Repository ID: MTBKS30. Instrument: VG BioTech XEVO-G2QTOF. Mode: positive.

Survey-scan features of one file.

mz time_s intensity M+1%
633.219 279 1.8e2 37
632.212 280 4.3e2 -
122.031 280 5.7e1 -
632.223 280 3.4e2 -
614.210 280 4.4e1 -
690.239 285 3.9e1 -
493.187 285 7.3e1 -
689.230 286 1.9e2 -
818.282 286 9.3e2 -
689.257 286 1.2e2 -
820.266 286 1.0e2 -
690.247 286 1.1e2 -
509.173 289 8.1e1 -
499.201 289 2.0e1 -
834.273 290 9.7e2 -
836.271 290 2.0e2 -
834.255 291 3.8e2 -
527.195 304 1.5e2 -
509.168 304 2.0e2 -
491.174 305 3.9e1 -
173.094 310 9.9e1 -
481.185 311 6.0e1 -
155.084 312 5.3e1 -
463.176 314 4.0e1 -
512.183 314 3.5e1 -
171.079 314 6.9e1 -
509.179 316 8.4e2 31
511.183 316 6.6e1 -
159.078 319 7.3e1 -
593.173 319 6.5e1 -
476.167 319 5.8e1 -
592.180 319 5.7e1 -
591.155 319 8.4e2 -
493.188 320 5.5e2 -
465.184 320 9.8e1 -
131.085 320 8.5e1 -
447.175 320 6.5e1 -
475.173 320 3.3e2 -
465.192 320 1.4e2 -
566.211 324 2.0e2 -
449.239 324 7.6e1 -
565.211 325 6.1e2 -
547.200 325 8.0e1 -
125.057 326 1.1e2 -
233.130 326 5.5e1 -
135.080 326 4.0e1 -
566.218 326 1.9e2 -
503.225 326 4.9e1 -
403.224 327 5.2e1 -
385.212 327 2.5e1 -
481.189 329 1.8e2 -
530.209 329 5.3e1 -
509.182 330 4.3e2 41
463.170 330 9.3e1 -
423.144 330 5.6e1 -
527.192 332 1.5e3 32
509.170 332 2.9e2 53
491.179 332 5.7e1 -
500.206 332 2.1e1 -
445.177 332 2.1e1 -
509.193 333 2.8e2 -
528.212 336 1.1e2 -
510.184 342 4.8e1 -
509.179 343 2.1e2 -
509.189 344 1.7e2 -
466.192 351 8.1e1 -
145.101 351 3.5e1 -
611.179 352 8.4e1 -
449.234 352 4.7e1 -
483.202 352 1.7e3 30
609.165 352 6.8e2 31
511.183 352 7.4e1 -
447.194 352 6.4e1 -
609.171 353 6.5e2 -
511.199 353 1.3e2 -
465.204 353 1.2e2 -
465.185 353 1.7e2 -
493.185 357 1.6e2 -
475.177 357 8.4e1 -
609.158 358 3.0e2 -
484.215 359 8.3e1 -
492.177 362 9.2e1 -
708.372 379 1.2e2 -
423.301 379 1.1e2 -
565.211 386 2.4e2 -
495.185 396 5.3e1 -
475.180 397 1.0e2 -
145.065 397 6.1e1 -
215.108 398 4.0e1 -
161.097 398 4.2e1 -
449.207 399 3.8e1 -
509.176 399 2.5e2 -
509.195 399 1.3e2 -
528.182 400 3.7e1 -
449.229 449 1.2e2 -
513.206 462 6.0e1 -
433.154 463 2.9e1 -
511.195 463 1.4e3 43
493.186 463 8.1e2 23
451.173 463 1.2e2 -
